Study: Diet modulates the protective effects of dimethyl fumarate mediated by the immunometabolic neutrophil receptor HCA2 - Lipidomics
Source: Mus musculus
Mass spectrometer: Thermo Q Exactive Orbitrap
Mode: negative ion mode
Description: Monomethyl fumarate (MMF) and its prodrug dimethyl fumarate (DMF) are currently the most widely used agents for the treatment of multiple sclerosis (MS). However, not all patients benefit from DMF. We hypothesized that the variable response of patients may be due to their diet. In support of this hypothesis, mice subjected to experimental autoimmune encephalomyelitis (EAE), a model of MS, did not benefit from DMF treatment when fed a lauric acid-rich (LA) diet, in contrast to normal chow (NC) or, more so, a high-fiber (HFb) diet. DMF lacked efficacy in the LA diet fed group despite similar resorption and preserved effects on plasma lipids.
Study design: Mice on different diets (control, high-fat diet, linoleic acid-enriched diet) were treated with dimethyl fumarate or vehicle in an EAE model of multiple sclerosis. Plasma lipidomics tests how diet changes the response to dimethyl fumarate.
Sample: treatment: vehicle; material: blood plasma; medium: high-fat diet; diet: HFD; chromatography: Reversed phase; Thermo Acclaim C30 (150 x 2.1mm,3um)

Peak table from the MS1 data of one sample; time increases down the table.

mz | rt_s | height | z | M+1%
499.3791 | 317 | 6.9e4 | - | -
603.2958 | 317 | 4.4e4 | - | -
576.3442 | 317 | 4.4e4 | - | -
547.3084 | 319 | 1.9e5 | 1 | 31
564.2986 | 319 | 9.2e4 | - | -
615.2961 | 319 | 7.8e4 | - | -
550.3887 | 319 | 6.6e4 | 1 | 40
751.2715 | 319 | 5.1e4 | - | -
591.3914 | 319 | 4.9e4 | - | -
496.9496 | 319 | 4.4e4 | - | -
683.2836 | 319 | 4.4e4 | - | -
636.4263 | 319 | 4.2e4 | - | -
683.9341 | 319 | 4.0e4 | - | -
610.4102 | 321 | 8.6e4 | - | -
472.3479 | 321 | 7.8e4 | - | -
608.4310 | 321 | 6.1e4 | - | -
548.4099 | 321 | 5.7e4 | - | -
545.4217 | 321 | 4.5e4 | 1 | 41
595.4954 | 321 | 4.2e4 | - | -
492.3468 | 323 | 2.4e5 | 1 | 26
522.3938 | 323 | 1.7e5 | 1 | 27
582.4153 | 323 | 1.5e5 | 1 | 28
552.3683 | 323 | 5.4e4 | - | -
422.3072 | 325 | 1.3e5 | 1 | 28
446.3318 | 325 | 1.2e5 | 1 | 22
588.4316 | 325 | 5.5e4 | 1 | 38
671.3960 | 326 | 3.8e4 | - | -
578.8701 | 326 | 3.5e4 | - | -
501.3959 | 328 | 3.6e5 | 1 | 37
523.3778 | 328 | 1.5e5 | - | -
520.3783 | 328 | 4.3e4 | 1 | 34
494.3627 | 330 | 3.0e5 | 1 | 29
480.3101 | 330 | 7.1e4 | - | -
463.3229 | 330 | 5.8e4 | 1 | 32
698.4784 | 330 | 4.6e4 | 1 | 46
798.5668 | 331 | 4.0e4 | - | -
670.9025 | 331 | 3.8e4 | - | -
562.3504 | 331 | 3.5e4 | - | -
947.5077 | 333 | 9.3e4 | 1 | 48
525.3942 | 333 | 4.2e4 | - | -
590.4467 | 335 | 2.8e5 | 1 | 41
477.3955 | 335 | 6.6e4 | - | -
524.3810 | 338 | 6.4e4 | - | -
923.5078 | 341 | 4.2e5 | 1 | 53
809.3692 | 341 | 3.6e5 | - | -
741.3825 | 341 | 2.6e5 | - | -
877.3571 | 341 | 2.4e5 | - | -
503.4117 | 341 | 2.1e5 | 1 | 36
561.3236 | 341 | 1.7e5 | - | -
818.5573 | 341 | 1.5e5 | - | -
945.4899 | 341 | 9.3e4 | - | -
718.4266 | 341 | 8.2e4 | - | -
547.9580 | 341 | 6.9e4 | - | -
576.4726 | 341 | 6.8e4 | - | -
691.5042 | 344 | 4.0e5 | 1 | 38
872.4959 | 344 | 3.3e5 | - | -
631.4824 | 344 | 2.9e5 | - | -
762.5368 | 344 | 1.4e5 | - | -
460.3310 | 344 | 6.6e4 | - | -
1008.4690 | 347 | 2.3e5 | - | -
656.8863 | 347 | 1.5e5 | - | -
803.5326 | 347 | 8.7e4 | - | -
760.5211 | 347 | 7.9e4 | - | -
405.1897 | 347 | 5.5e4 | - | -
497.1391 | 347 | 5.0e4 | - | -
383.1896 | 350 | 8.1e5 | - | -
673.4114 | 350 | 5.4e5 | 1 | 31
520.9105 | 350 | 2.5e5 | - | -
361.1636 | 350 | 2.5e5 | - | -
315.0416 | 350 | 2.4e5 | - | -
351.2517 | 350 | 2.1e5 | - | -
293.1760 | 350 | 2.0e5 | - | -
325.1844 | 350 | 1.9e5 | - | -
378.1534 | 350 | 1.5e5 | - | -
368.2417 | 350 | 1.5e5 | - | -
311.1687 | 350 | 1.5e5 | - | -
283.2643 | 350 | 1.4e5 | - | -
441.0883 | 350 | 1.3e5 | - | -
300.0052 | 350 | 9.0e4 | - | -
339.1999 | 350 | 8.8e4 | - | -
577.4843 | 350 | 6.0e4 | - | -
510.8812 | 350 | 5.9e4 | - | -
632.9248 | 350 | 5.1e4 | - | -
526.3965 | 350 | 4.1e4 | - | -
650.4403 | 352 | 3.0e5 | 1 | 34
1343.7517 | 352 | 2.6e5 | - | -
590.4199 | 352 | 2.2e5 | 1 | 40
588.8986 | 352 | 2.0e5 | - | -
534.9263 | 352 | 9.0e4 | - | -
881.5195 | 352 | 8.3e4 | - | -
602.9144 | 352 | 7.9e4 | - | -
452.9232 | 352 | 7.0e4 | - | -
564.9368 | 352 | 5.8e4 | - | -
575.4691 | 354 | 1.3e5 | - | -
624.4260 | 357 | 7.7e5 | 1 | 32
564.4043 | 357 | 6.0e5 | 1 | 30
969.6128 | 357 | 1.1e5 | 1 | 75
692.4135 | 357 | 1.0e5 | 1 | 38
760.4012 | 357 | 8.2e4 | 1 | 44
964.3641 | 357 | 6.9e4 | - | -
828.3893 | 357 | 5.9e4 | - | -
896.3762 | 357 | 5.6e4 | 1 | 47
593.4070 | 357 | 5.5e4 | - | -
972.6305 | 357 | 5.3e4 | - | -
901.5477 | 359 | 6.7e4 | 1 | 56
1368.7659 | 362 | 2.3e5 | 1 | 80
1436.7550 | 362 | 4.3e4 | 1 | 77
597.4513 | 362 | 3.8e4 | - | -
536.3888 | 364 | 1.2e5 | 1 | 27
490.3579 | 364 | 1.2e5 | 1 | 27
866.5575 | 364 | 6.1e4 | 1 | 66
847.5964 | 364 | 3.9e4 | - | -
602.4472 | 364 | 3.8e4 | - | -
655.4233 | 366 | 2.5e5 | 1 | 44
560.4361 | 366 | 2.0e5 | 1 | 30
1253.7742 | 366 | 7.3e4 | - | -
796.5514 | 366 | 6.1e4 | 1 | 35
461.3643 | 366 | 5.7e4 | 1 | 30
640.3686 | 366 | 5.4e4 | - | -
1243.7451 | 366 | 4.6e4 | 1 | 87
1205.7533 | 366 | 4.1e4 | 1 | 77
590.4468 | 368 | 2.3e5 | 1 | 34
842.5572 | 368 | 2.1e5 | 1 | 54
910.5445 | 368 | 3.4e4 | - | -
841.5039 | 369 | 4.5e4 | 1 | 59
848.5357 | 369 | 3.6e4 | - | -
780.5474 | 372 | 1.8e5 | 1 | 55
746.5001 | 372 | 1.0e5 | 1 | 42
705.5207 | 374 | 1.1e5 | 1 | 47
645.4995 | 374 | 6.4e4 | 1 | 44
479.3570 | 374 | 4.4e4 | 1 | 31
604.4629 | 377 | 3.1e5 | 1 | 41
762.5093 | 377 | 1.6e5 | 1 | 45
818.5559 | 377 | 6.4e4 | - | -
1339.7060 | 377 | 5.6e4 | 1 | 60
1135.7093 | 379 | 9.1e4 | 1 | 71
1394.7835 | 379 | 5.0e4 | 1 | 57
776.5004 | 379 | 3.7e4 | - | -
750.5369 | 381 | 1.1e5 | 1 | 39
1534.8496 | 382 | 2.1e5 | 1 | 69
769.5512 | 382 | 6.3e4 | 1 | 53
704.5334 | 382 | 5.8e4 | - | -
919.4601 | 382 | 4.7e4 | 2 | 95
885.4916 | 382 | 3.9e4 | - | -
1119.7158 | 384 | 7.8e5 | 1 | 75
1117.7000 | 384 | 9.3e4 | 1 | 74
1182.7108 | 384 | 6.7e4 | 1 | 80
1356.7652 | 386 | 5.0e5 | 1 | 72
817.5043 | 386 | 2.4e5 | 1 | 51
1470.8120 | 386 | 2.0e5 | 1 | 80
1133.6946 | 386 | 1.7e5 | 1 | 78
1424.7527 | 386 | 1.0e5 | 1 | 82
782.4992 | 386 | 9.2e4 | - | -
637.4333 | 386 | 9.1e4 | - | -
911.4631 | 386 | 9.1e4 | 2 | 89
903.4648 | 386 | 8.3e4 | 2 | 99
1234.7416 | 386 | 6.5e4 | 1 | 96
1155.6942 | 386 | 5.7e4 | 1 | 77
1492.7415 | 386 | 5.2e4 | 1 | 81
586.4520 | 386 | 5.0e4 | - | -
735.5309 | 388 | 1.9e5 | 1 | 38
616.4626 | 388 | 1.0e5 | 1 | 33
675.5094 | 388 | 9.8e4 | 1 | 28
1269.7337 | 388 | 5.7e4 | - | -
1323.7104 | 388 | 5.2e4 | - | -
803.5184 | 388 | 4.6e4 | - | -
714.8453 | 388 | 3.9e4 | - | -
797.5188 | 388 | 3.9e4 | - | -
854.4992 | 390 | 1.9e5 | - | -
925.5235 | 390 | 1.8e5 | 1 | 42
738.5095 | 390 | 1.6e5 | 1 | 37
1388.7910 | 390 | 1.6e5 | 1 | 95
846.4021 | 390 | 8.8e4 | 1 | 56
829.4887 | 390 | 8.4e4 | - | -
710.4275 | 390 | 7.9e4 | 1 | 35
982.3771 | 390 | 4.9e4 | - | -
1337.7224 | 390 | 4.9e4 | - | -
553.4247 | 390 | 4.8e4 | 1 | 52
792.8618 | 390 | 4.7e4 | - | -
819.5601 | 390 | 4.1e4 | - | -
844.5154 | 390 | 4.0e4 | - | -
836.8879 | 390 | 3.7e4 | - | -
1015.4914 | 390 | 3.4e4 | - | -
642.4395 | 392 | 1.7e5 | 1 | 37
531.4426 | 392 | 1.4e5 | 1 | 35
857.5187 | 392 | 1.3e5 | 1 | 51
778.4148 | 392 | 1.2e5 | 1 | 50
914.3899 | 392 | 6.8e4 | 1 | 66
731.5359 | 392 | 5.4e4 | - | -
659.4295 | 392 | 5.0e4 | - | -
749.5459 | 392 | 4.4e4 | - | -
948.5083 | 392 | 4.1e4 | - | -
947.5040 | 392 | 4.1e4 | - | -
876.4822 | 392 | 3.5e4 | - | -
842.5568 | 393 | 1.7e5 | - | -
844.5696 | 393 | 7.4e4 | 1 | 40
724.8741 | 393 | 7.1e4 | - | -
577.4508 | 393 | 4.1e4 | - | -
582.8811 | 393 | 3.5e4 | - | -
636.4619 | 395 | 4.4e4 | - | -
